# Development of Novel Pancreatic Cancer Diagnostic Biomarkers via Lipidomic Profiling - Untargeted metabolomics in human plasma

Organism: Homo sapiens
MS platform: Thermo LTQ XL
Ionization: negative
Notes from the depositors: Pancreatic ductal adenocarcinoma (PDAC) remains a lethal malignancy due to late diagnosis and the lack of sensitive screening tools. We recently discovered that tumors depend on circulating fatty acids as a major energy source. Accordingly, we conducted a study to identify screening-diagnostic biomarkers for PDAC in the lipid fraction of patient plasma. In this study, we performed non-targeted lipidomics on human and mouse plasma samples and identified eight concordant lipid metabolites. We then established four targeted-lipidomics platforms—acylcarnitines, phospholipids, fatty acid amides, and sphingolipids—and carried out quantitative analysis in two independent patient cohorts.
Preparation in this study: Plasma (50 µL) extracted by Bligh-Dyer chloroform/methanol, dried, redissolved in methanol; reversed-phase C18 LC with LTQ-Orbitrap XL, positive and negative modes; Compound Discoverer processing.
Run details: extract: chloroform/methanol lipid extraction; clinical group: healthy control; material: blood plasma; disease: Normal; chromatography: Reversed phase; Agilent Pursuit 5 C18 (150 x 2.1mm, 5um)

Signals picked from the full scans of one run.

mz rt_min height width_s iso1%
277.2 4.37 1.1e5 4 -
175.0 4.38 4.0e4 7 -
436.3 4.39 2.0e5 4 20
524.3 4.39 2.0e5 4 -
465.3 4.40 8.5e4 7 -
187.1 4.40 4.1e4 5 -
554.3 4.44 1.9e5 5 30
173.1 4.44 8.6e4 21 -
297.2 4.44 6.1e4 5 -
360.3 4.45 6.2e4 3 -
462.3 4.47 5.8e4 3 -
316.9 4.47 4.8e4 7 -
526.3 4.48 1.5e5 5 -
479.4 4.50 7.9e4 8 -
735.6 4.50 5.6e4 7 -
363.2 4.51 2.0e5 4 -
365.2 4.51 5.8e4 4 -
327.2 4.52 1.7e6 5 24
395.2 4.52 1.3e5 5 -
283.2 4.52 1.0e5 4 -
669.6 4.55 6.8e4 7 -
552.4 4.56 6.5e4 2 -
303.2 4.58 5.1e5 5 23
659.5 4.58 1.3e5 7 43
181.0 4.59 1.6e5 19 -
249.0 4.59 1.4e5 17 -
103.0 4.59 8.2e4 17 -
113.0 4.60 7.2e5 20 -
349.3 4.60 2.5e5 3 -
465.3 4.61 4.7e5 8 28
313.3 4.61 1.4e5 6 -
359.3 4.61 1.2e5 2 -
396.2 4.62 9.7e4 4 -
369.3 4.62 7.2e4 2 -
299.3 4.63 2.2e5 4 -
341.3 4.63 1.3e5 6 -
445.3 4.63 9.7e4 5 -
279.2 4.64 1.3e6 4 19
363.2 4.64 2.3e5 4 -
327.3 4.64 1.3e5 7 -
325.2 4.64 1.3e5 4 -
467.4 4.65 6.0e4 4 -
480.3 4.66 3.9e5 4 23
568.4 4.67 1.9e6 5 29
329.2 4.67 1.1e5 4 -
744.4 4.68 1.1e5 4 43
558.3 4.69 7.1e4 5 -
636.3 4.70 7.1e4 6 -
250.1 4.70 4.1e4 3 -
145.1 4.73 4.1e4 5 -
173.1 4.75 9.4e4 9 -
201.1 4.76 3.7e4 6 -
213.0 4.77 5.3e4 11 -
187.1 4.77 4.9e4 8 -
169.0 4.77 4.1e4 9 -
159.1 4.77 3.6e4 6 -
329.2 4.78 7.5e4 4 -
479.3 4.79 8.1e4 5 -
238.9 4.79 4.4e4 6 -
299.3 4.81 1.8e5 7 -
362.3 4.85 8.6e4 3 -
103.0 4.85 8.3e4 8 -
580.3 4.86 5.3e4 3 -
464.3 4.87 1.3e5 4 -
181.0 4.88 3.5e5 13 -
249.0 4.88 3.4e5 13 -
441.4 4.88 2.5e5 4 -
355.3 4.88 1.8e5 11 -
316.9 4.88 1.5e5 13 -
301.2 4.88 1.2e5 3 -
313.3 4.88 7.9e4 7 -
521.4 4.88 7.9e4 4 -
447.3 4.88 7.9e4 5 -
297.2 4.88 7.7e4 4 -
255.2 4.89 5.0e5 4 17
325.3 4.90 8.3e4 4 -
113.0 4.91 1.1e6 22 -
331.3 4.96 1.5e5 3 -
493.3 4.96 1.4e5 7 -
369.3 4.96 1.2e5 13 -
409.4 4.96 9.2e4 4 -
421.4 4.96 8.0e4 2 -
281.2 4.97 1.6e6 4 18
327.3 4.97 3.0e5 4 -
341.3 4.97 1.7e5 12 -
317.2 4.97 1.4e5 4 -
425.4 4.97 1.2e5 5 -
383.4 4.97 7.9e4 13 -
297.2 4.99 1.0e5 4 -
397.4 5.00 1.7e5 4 -
344.3 5.00 7.2e4 4 -
393.3 5.01 3.3e5 4 23
334.3 5.01 1.8e5 3 -
395.3 5.01 1.1e5 3 -
337.3 5.04 6.1e4 3 -
201.1 5.04 4.9e4 3 -
173.1 5.05 1.2e5 22 -
187.1 5.05 6.2e4 21 -
379.3 5.09 9.2e4 5 -
377.3 5.10 2.9e5 6 20
387.3 5.11 1.3e5 5 -
346.2 5.12 7.7e5 5 18
564.3 5.12 7.6e5 5 35
103.0 5.12 1.2e5 13 -
238.9 5.12 6.9e4 11 -
404.3 5.12 6.3e4 3 -
130.0 5.12 4.7e4 18 -
170.9 5.12 4.2e4 6 -
369.3 5.16 4.5e4 18 -
465.3 5.18 4.7e4 14 -
409.3 5.21 5.2e4 3 -
411.4 5.22 8.1e4 5 -
658.5 5.29 4.3e4 3 -
250.1 5.29 3.1e4 10 -
257.2 5.29 2.5e4 10 -
243.2 5.31 2.8e4 11 -
145.1 5.32 3.5e4 12 -
201.1 5.33 4.4e4 13 -
159.1 5.33 4.0e4 13 -
229.2 5.33 3.7e4 13 -
215.2 5.33 3.0e4 9 -
157.0 5.34 3.1e4 10 -
491.3 5.36 6.3e4 3 -
527.3 5.37 2.9e4 3 -
341.3 5.40 3.2e4 5 -
283.3 5.43 3.9e5 5 18
329.3 5.43 9.3e4 5 -
370.3 5.43 8.1e4 6 -
319.2 5.43 7.6e4 4 -
411.4 5.43 7.2e4 8 -
397.4 5.43 6.9e4 13 -
383.3 5.43 6.6e4 14 -
425.4 5.46 3.0e4 5 -
372.3 5.47 7.1e4 4 -
355.3 5.47 5.7e4 13 -
367.2 5.47 5.2e4 5 -
271.2 5.48 3.3e4 8 -
299.3 5.48 3.3e4 9 -
353.3 5.49 7.5e4 5 -
293.2 5.50 5.4e4 18 -
229.2 5.50 5.4e4 6 -
257.2 5.50 4.1e4 7 -
243.2 5.50 3.7e4 9 -
173.1 5.51 9.9e4 6 -
187.1 5.51 5.2e4 7 -
201.1 5.51 4.6e4 6 -
215.2 5.51 3.4e4 5 -
139.0 5.57 6.6e4 19 -
117.0 5.57 4.1e4 9 -
369.3 5.58 6.0e4 16 -
885.5 5.62 1.7e5 10 52
344.0 5.62 9.0e4 18 -
165.0 5.62 4.2e4 9 -
91.0 5.62 4.1e4 8 -
405.3 5.62 4.0e4 4 -
615.5 5.62 2.7e4 3 -
433.3 5.62 2.7e4 3 -
115.2 5.67 2.8e4 14 -
145.8 5.68 2.3e4 13 -
169.0 5.70 4.8e4 132 -
861.5 5.71 4.0e4 12 53
173.1 5.89 6.9e4 39 -
187.1 5.89 3.6e4 9 -
243.2 5.89 2.3e4 28 -
229.2 5.90 3.0e4 29 -
145.1 5.90 2.8e4 68 -
215.2 5.90 2.4e4 29 -
355.3 5.90 2.2e4 3 -
299.3 5.90 1.7e4 5 -
383.4 5.91 2.3e4 14 -
159.1 5.92 2.6e4 69 -
257.2 5.92 2.4e4 25 -
285.2 5.92 1.9e4 8 -
381.3 5.94 2.1e4 3 -
201.1 5.97 3.4e4 36 -
271.2 5.97 2.3e4 21 -
130.0 6.01 2.9e4 21 -
157.0 6.01 2.6e4 25 -
446.4 6.01 2.2e4 4 -
316.9 6.02 4.7e4 25 -
238.9 6.02 3.1e4 25 -
249.0 6.07 1.2e5 26 -
729.6 6.09 3.8e4 6 -
719.5 6.17 2.0e5 6 41
787.5 6.17 2.2e4 4 -
653.6 6.22 6.5e4 6 48
643.6 6.22 2.6e4 4 -
813.5 6.28 2.1e4 6 -
745.5 6.30 2.7e5 7 47
115.2 6.32 1.7e4 6 -
735.5 6.32 1.3e4 3 -
554.5 6.36 2.2e4 4 -
243.2 6.39 1.3e4 6 -
249.0 6.40 7.3e4 17 -
103.0 6.40 2.9e4 23 -
316.9 6.40 2.4e4 15 -
131.1 6.41 1.6e4 13 -
157.0 6.42 2.5e4 20 -
130.0 6.42 1.9e4 7 -
215.2 6.42 1.6e4 10 -
293.2 6.42 1.5e4 10 -
580.5 6.50 2.2e4 4 -
733.5 6.54 8.7e4 7 46
774.5 6.54 3.5e4 7 47
131.1 6.60 1.7e4 16 -
138.0 6.62 2.3e4 52 -
744.6 6.62 1.8e4 3 -
850.6 6.66 1.7e4 9 -
239.1 6.67 1.6e4 36 -
824.5 6.69 1.3e5 7 48
250.1 6.69 7.6e4 22 15
129.0 6.71 2.4e4 11 -
111.0 6.72 1.6e4 12 -
155.0 6.76 4.1e4 22 -
233.2 6.76 1.4e4 6 -
826.6 6.80 5.0e4 6 48
800.5 6.80 2.8e4 7 47
815.5 6.85 8.4e3 5 -
737.5 6.87 1.0e4 6 -
747.6 6.89 3.7e5 8 43
163.0 6.94 8.7e3 8 -
850.6 6.99 1.2e5 9 54
762.5 7.05 2.1e4 7 51
239.1 7.05 1.1e4 37 -
773.6 7.06 2.3e4 6 -
776.5 7.06 1.3e4 6 -
145.8 7.09 1.0e4 33 -
828.6 7.12 2.1e4 7 -
582.5 7.14 1.8e4 6 -
826.6 7.16 1.5e5 8 50
251.1 7.18 7.8e3 4 -
852.6 7.22 1.1e4 9 -
802.6 7.30 1.8e5 13 48
129.0 7.31 2.8e4 27 -
127.0 7.31 1.0e4 20 -
103.0 7.32 3.2e4 38 -
746.5 7.41 2.1e4 7 46
233.2 7.41 1.0e4 42 -
828.6 7.42 6.2e4 20 49
187.1 7.42 1.1e4 35 -
249.0 7.49 1.8e4 11 -
810.6 7.52 1.9e4 5 -
852.6 7.53 2.5e4 7 55
722.5 7.62 4.2e5 5 44
772.5 7.62 3.0e4 4 -
141.0 7.62 2.5e4 3 -
495.3 7.63 6.8e4 11 -
145.8 7.65 3.2e4 7 -
115.2 7.65 3.2e4 4 -
115.2 7.65 3.7e4 6 -
249.0 7.67 3.6e4 14 -
748.5 7.68 7.7e5 8 47
113.0 7.69 1.6e6 8 2
469.3 7.69 4.9e4 10 -
130.0 7.69 4.3e4 6 -
344.0 7.69 4.3e4 11 -
698.5 7.72 2.1e5 5 39
127.0 7.72 4.6e4 12 -
381.4 7.72 2.9e4 4 -
103.0 7.72 2.5e4 4 -
213.0 7.73 5.6e4 38 -
181.0 7.73 5.3e4 12 -
724.5 7.73 5.0e4 4 -
157.0 7.73 4.1e4 8 -
812.6 7.78 3.9e4 6 47
816.6 7.82 1.4e4 5 -
239.1 7.85 1.1e4 6 -
775.6 7.86 7.5e4 6 45
91.0 7.86 2.2e4 19 -
838.6 7.86 1.9e4 6 -
778.6 7.88 2.4e4 6 -
878.6 7.91 3.3e4 7 51
239.1 7.98 8.4e3 4 -
748.5 7.98 8.0e3 3 -
103.0 7.99 3.1e4 35 -
804.6 8.02 1.5e5 11 45
233.2 8.04 1.1e4 38 -
854.6 8.18 7.4e4 9 54
766.5 8.19 1.5e4 8 -
249.0 8.22 1.2e4 19 -
145.8 8.28 8.6e3 10 -
832.6 8.29 1.8e4 14 -
127.0 8.30 1.2e4 36 -
129.0 8.32 2.5e4 47 -
830.6 8.35 1.4e5 15 49
774.5 8.48 1.7e4 8 -
239.1 8.49 1.3e4 9 -
249.0 8.56 4.6e4 11 -
344.0 8.56 2.3e4 138 -
159.1 8.56 1.5e4 13 -
157.0 8.56 1.5e4 6 -
316.9 8.56 1.4e4 6 -
201.1 8.56 1.3e4 13 -
175.0 8.58 1.5e4 7 -
229.2 8.58 1.0e4 6 -
239.1 8.63 1.4e4 25 -
750.5 8.65 6.1e4 10 45
115.2 8.72 1.1e4 7 -
856.6 8.76 5.4e4 13 54
790.6 8.84 1.0e4 4 -
159.1 8.88 1.7e4 36 -
201.1 8.89 1.3e4 21 -
131.1 8.89 1.1e4 16 -
726.5 8.92 2.7e4 9 -
157.0 8.92 2.1e4 21 -
113.0 8.94 3.8e5 30 -
181.0 8.94 7.2e4 21 -
249.0 8.94 6.6e4 15 -
103.0 8.94 2.6e4 20 -
316.9 8.94 2.1e4 14 -
130.0 8.94 1.6e4 9 -
840.6 9.02 1.7e4 8 -
219.0 9.04 1.2e4 28 -
803.6 9.09 6.2e4 10 47
806.6 9.22 1.5e4 5 -
250.1 9.23 5.7e4 200 -
829.6 9.29 3.2e4 24 49
832.6 9.30 7.6e4 13 50
129.0 9.30 2.3e4 32 -
111.0 9.30 2.1e4 50 -
103.0 9.32 1.2e4 4 -
855.7 9.40 5.1e4 15 57
91.0 9.40 1.5e4 32 -
127.0 9.42 1.4e4 17 -
638.6 9.50 1.5e4 4 -
219.0 9.54 1.1e4 7 -
159.1 9.65 2.0e4 52 -
105.0 9.65 1.3e4 13 -
215.2 9.65 1.3e4 12 -
170.9 9.72 1.7e4 29 -
664.6 9.76 1.6e4 7 -
690.6 9.82 1.9e4 8 -
817.6 9.89 1.9e4 8 -
138.0 9.89 1.7e4 62 -
215.2 9.98 1.4e4 22 -
105.0 10.03 1.6e4 5 -
243.0 10.03 1.4e4 12 -
306.9 10.03 1.3e4 4 -
843.7 10.17 2.0e4 12 -
201.1 10.38 2.0e4 65 -
229.2 10.38 1.6e4 53 -
173.1 10.39 5.5e4 68 -
105.0 10.40 1.9e4 20 -
113.0 10.42 5.9e5 67 -
249.0 10.42 1.8e5 59 -
181.0 10.42 1.5e5 62 -
316.9 10.42 8.3e4 19 -
103.0 10.42 5.8e4 59 -
175.0 10.42 4.9e4 48 -
130.0 10.42 4.2e4 35 -
238.9 10.42 3.9e4 19 -
384.9 10.42 3.1e4 16 -
187.1 10.42 2.6e4 68 -
306.9 10.42 2.4e4 16 -
242.9 10.42 2.4e4 17 -
157.0 10.42 2.3e4 66 -
170.9 10.42 2.1e4 18 -
145.1 10.42 2.1e4 80 -
227.0 10.43 2.3e4 35 -
159.1 10.52 1.7e4 12 -
159.0 10.53 6.1e4 56 -
91.0 10.64 2.5e4 13 -
129.0 10.64 2.3e4 20 -
111.0 10.64 2.2e4 20 -
831.7 10.65 6.1e4 15 57
127.0 10.66 1.4e4 15 -
857.7 10.68 7.9e4 18 54
163.0 10.69 1.1e4 9 -
859.7 10.74 1.2e4 10 -
159.1 10.90 1.7e4 9 -
201.1 10.90 1.6e4 15 -
138.0 11.07 1.5e4 25 -
666.6 11.18 4.4e4 14 43
692.6 11.25 4.2e4 14 46
682.6 11.25 1.6e4 6 -
105.0 11.39 1.9e4 25 -
145.1 11.40 1.4e4 8 -
384.9 11.46 2.9e4 30 -
306.9 11.46 2.8e4 30 -
692.6 11.55 2.6e4 12 -
138.0 11.63 1.5e4 20 -
201.1 11.64 1.6e4 45 -
846.7 11.68 1.3e4 5 -
845.7 11.76 2.3e4 15 -
145.1 12.03 1.6e4 32 -
670.6 12.23 1.8e4 5 -
316.9 12.25 8.9e4 54 -
306.9 12.25 3.2e4 53 -
680.6 12.25 2.9e4 13 -
240.9 12.25 1.6e4 11 -
238.9 12.28 5.0e4 55 -
384.9 12.28 3.3e4 51 -
170.9 12.41 2.6e4 59 -
130.0 12.51 6.3e4 53 -
105.0 12.51 2.2e4 57 -
201.1 12.70 1.8e4 47 -
138.0 12.70 1.7e4 30 -
859.7 12.87 4.6e4 17 55
129.0 12.87 1.5e4 9 -
111.0 12.87 1.4e4 6 -
